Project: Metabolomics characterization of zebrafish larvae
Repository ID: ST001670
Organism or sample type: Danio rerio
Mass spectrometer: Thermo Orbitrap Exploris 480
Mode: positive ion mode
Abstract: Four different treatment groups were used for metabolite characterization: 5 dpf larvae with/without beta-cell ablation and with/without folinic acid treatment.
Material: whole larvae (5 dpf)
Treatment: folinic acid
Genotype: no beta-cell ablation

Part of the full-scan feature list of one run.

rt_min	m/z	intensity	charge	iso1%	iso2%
9.14	708.829	3.7e5	-	-	-
9.14	584.815	3.6e5	-	-	-
9.14	400.882	3.2e5	-	-	-
9.14	632.823	3.1e5	-	-	-
9.14	310.829	2.8e5	-	-	-
9.14	392.907	2.1e5	-	-	-
9.14	376.920	2.1e5	-	-	-
9.14	742.786	2.1e5	-	-	-
9.14	792.778	2.0e5	-	-	-
9.14	572.876	2.0e5	-	-	-
9.14	744.771	1.9e5	-	-	-
9.14	690.772	1.9e5	-	-	-
9.14	446.762	1.7e5	-	-	-
9.14	360.812	1.7e5	-	-	-
9.14	793.760	1.5e5	-	-	-
9.14	884.733	1.5e5	-	-	-
9.14	125.918	1.4e5	-	-	-
9.14	278.866	1.4e5	-	-	-
9.14	554.768	1.3e5	-	-	-
9.14	598.834	1.3e5	-	-	-
9.14	791.776	1.2e5	-	-	-
9.14	696.284	1.2e5	-	-	-
9.14	235.913	1.1e5	-	-	-
9.14	472.823	1.1e5	-	-	-
9.14	800.711	9.5e4	-	-	-
9.14	682.762	9.3e4	-	-	-
9.14	159.113	9.2e4	-	-	-
9.14	308.850	7.8e4	-	-	-
9.14	83.724	7.6e4	-	-	-
9.14	672.852	7.2e4	-	-	-
9.15	826.777	6.6e5	-	-	-
9.15	668.760	6.2e5	1	32	-
9.15	306.861	5.9e5	-	-	-
9.15	315.879	4.8e5	-	-	-
9.15	864.714	4.7e5	-	-	-
9.15	568.783	4.4e5	-	-	-
9.15	472.805	4.2e5	-	-	-
9.15	206.886	4.1e5	-	-	-
9.15	695.782	3.5e5	-	-	-
9.15	812.761	3.4e5	-	-	-
9.15	358.814	3.0e5	-	-	-
9.15	121.923	3.0e5	-	-	-
9.15	408.806	2.7e5	-	-	-
9.15	796.748	2.7e5	1	39	-
9.15	83.224	2.6e5	-	-	-
9.15	698.771	2.5e5	-	-	-
9.15	214.850	2.4e5	-	-	-
9.15	739.760	2.3e5	-	-	-
9.15	787.751	2.3e5	1	69	-
9.15	224.898	2.2e5	-	-	-
9.15	689.774	2.2e5	-	-	-
9.15	236.900	2.2e5	-	-	-
9.15	404.838	2.1e5	-	-	-
9.15	843.746	2.0e5	1	54	-
9.15	883.743	1.9e5	-	-	-
9.15	863.717	1.8e5	-	-	-
9.15	334.866	1.8e5	-	-	-
9.15	736.778	1.6e5	-	-	-
9.15	842.748	1.6e5	-	-	-
9.15	221.897	1.6e5	-	-	-
9.15	833.755	1.4e5	-	-	-
9.15	850.743	1.4e5	-	-	-
9.15	686.789	1.3e5	-	-	-
9.15	860.735	1.3e5	-	-	-
9.15	866.711	1.2e5	-	-	-
9.15	732.750	1.1e5	-	-	-
9.15	376.826	1.1e5	-	-	-
9.15	840.762	1.0e5	-	-	-
9.15	201.089	9.3e4	-	-	-
9.15	758.727	9.1e4	-	-	-
9.15	890.763	9.1e4	-	-	-
9.15	490.884	8.9e4	-	-	-
9.15	362.904	8.3e4	-	-	-
9.15	696.814	7.8e4	-	-	-
9.15	82.537	7.2e4	-	-	-
9.16	745.769	3.4e5	-	-	-
9.16	596.836	3.2e5	-	-	-
9.16	305.871	2.8e5	-	-	-
9.16	192.907	2.8e5	-	-	-
9.16	795.753	2.8e5	-	-	-
9.16	750.722	2.8e5	-	-	-
9.16	319.873	2.6e5	-	-	-
9.16	806.806	2.5e5	-	-	-
9.16	743.786	2.5e5	-	-	-
9.16	488.836	2.5e5	-	-	-
9.16	517.834	2.5e5	-	-	-
9.16	785.767	2.4e5	-	-	-
9.16	410.804	2.3e5	-	-	-
9.16	334.919	2.3e5	-	-	-
9.16	848.700	2.1e5	-	-	-
9.16	805.765	2.0e5	-	-	-
9.16	611.808	2.0e5	-	-	-
9.16	687.790	2.0e5	-	-	-
9.16	693.798	1.9e5	1	67	-
9.16	894.724	1.9e5	-	-	-
9.16	599.798	1.9e5	-	-	-
9.16	709.786	1.8e5	-	-	-
9.16	766.282	1.8e5	-	-	-
9.16	317.877	1.7e5	-	-	-
9.16	807.764	1.7e5	2	91	-
9.16	664.790	1.6e5	-	-	-
9.16	816.272	1.6e5	-	-	-
9.16	864.762	1.5e5	-	-	-
9.16	752.763	1.5e5	-	-	-
9.16	835.747	1.5e5	-	-	-
9.16	312.827	1.4e5	-	-	-
9.16	731.754	1.4e5	-	-	-
9.16	836.739	1.3e5	1	72	-
9.16	77.927	1.2e5	-	-	-
9.16	702.737	1.1e5	-	-	-
9.16	307.869	1.1e5	-	-	-
9.16	683.763	1.0e5	-	-	-
9.16	595.795	1.0e5	-	-	-
9.16	80.756	9.9e4	-	-	-
9.16	107.718	9.9e4	-	-	-
9.16	759.274	9.8e4	-	-	-
9.16	474.802	9.4e4	-	-	-
9.16	320.916	9.2e4	-	-	-
9.16	795.256	9.1e4	-	-	-
9.16	78.977	7.8e4	-	-	-
9.16	378.918	7.3e4	-	-	-
9.16	513.831	7.1e4	-	-	-
9.17	79.990	3.4e5	-	-	-
9.17	111.915	1.5e5	-	-	-
9.17	80.037	7.2e4	-	-	-
9.18	109.917	6.7e5	-	-	-
9.18	234.937	3.5e5	-	-	-
9.18	332.928	3.2e5	-	-	-
9.18	710.827	1.9e5	-	-	-
9.18	511.833	1.6e5	-	-	-
9.18	586.813	1.5e5	-	-	-
9.18	730.800	1.3e5	-	-	-
9.18	670.853	1.2e5	-	-	-
9.18	611.855	1.2e5	-	-	-
9.18	865.713	7.4e4	-	-	-
9.20	696.776	6.0e5	1	62	-
9.20	417.860	4.5e5	-	-	-
9.20	609.810	4.1e5	-	-	-
9.20	714.784	3.5e5	-	-	-
9.20	631.827	3.1e5	-	-	-
9.20	336.871	1.9e5	-	-	-
9.20	338.888	1.7e5	-	-	-
9.20	707.789	1.7e5	-	-	-
9.20	768.734	1.5e5	-	-	-
9.20	857.251	1.5e5	1	67	-
9.20	208.884	1.5e5	-	-	-
9.20	402.880	9.9e4	-	-	-
9.20	865.761	9.6e4	-	-	-
9.20	851.743	9.3e4	-	-	-
9.20	329.966	9.2e4	-	-	-
9.20	748.764	8.8e4	-	-	-
9.20	800.755	8.6e4	-	-	-
9.20	706.767	7.9e4	-	-	-
9.20	736.708	7.7e4	-	-	-
9.21	766.737	6.3e5	-	-	-
9.21	862.715	4.6e5	-	-	-
9.21	765.740	2.7e5	-	-	-
9.21	432.853	2.6e5	-	-	-
9.21	456.791	2.6e5	-	-	-
9.21	892.725	2.5e5	1	52	-
9.21	744.775	2.5e5	-	-	-
9.21	746.766	2.5e5	-	-	-
9.21	294.929	2.4e5	-	-	-
9.21	570.780	2.3e5	-	-	-
9.21	670.759	2.2e5	-	-	-
9.21	752.721	2.1e5	-	-	-
9.21	654.744	2.0e5	-	-	-
9.21	850.698	2.0e5	-	-	-
9.21	738.761	1.9e5	-	-	-
9.21	662.792	1.8e5	-	-	-
9.21	604.759	1.8e5	-	-	-
9.21	474.900	1.7e5	-	-	-
9.21	376.930	1.7e5	-	-	-
9.21	506.783	1.7e5	-	-	-
9.21	180.872	1.7e5	-	-	-
9.21	841.759	1.5e5	-	-	-
9.21	737.764	1.5e5	-	-	-
9.21	413.856	1.5e5	-	-	-
9.21	294.880	1.4e5	-	-	-
9.21	694.812	1.4e5	-	-	-
9.21	762.762	1.4e5	-	-	-
9.21	827.780	1.2e5	-	-	-
9.21	516.810	1.2e5	-	-	-
9.21	471.810	1.1e5	-	-	-
9.21	807.718	1.0e5	1	60	-
9.21	861.731	1.0e5	-	-	-
9.21	280.941	1.0e5	-	-	-
9.21	746.271	9.7e4	-	-	-
9.21	91.421	9.6e4	-	-	-
9.21	204.084	9.4e4	-	-	-
9.21	745.275	8.5e4	-	-	-
9.22	388.861	1.7e5	-	-	-
9.22	415.901	1.4e5	-	-	-
9.22	178.879	7.0e4	-	-	-
9.23	136.947	3.7e5	-	-	-
9.23	231.989	3.3e5	-	-	-
9.23	182.964	1.6e5	-	-	-
9.23	716.747	1.5e5	-	-	-
9.23	136.950	1.3e5	-	-	-
9.23	730.756	1.3e5	-	-	-
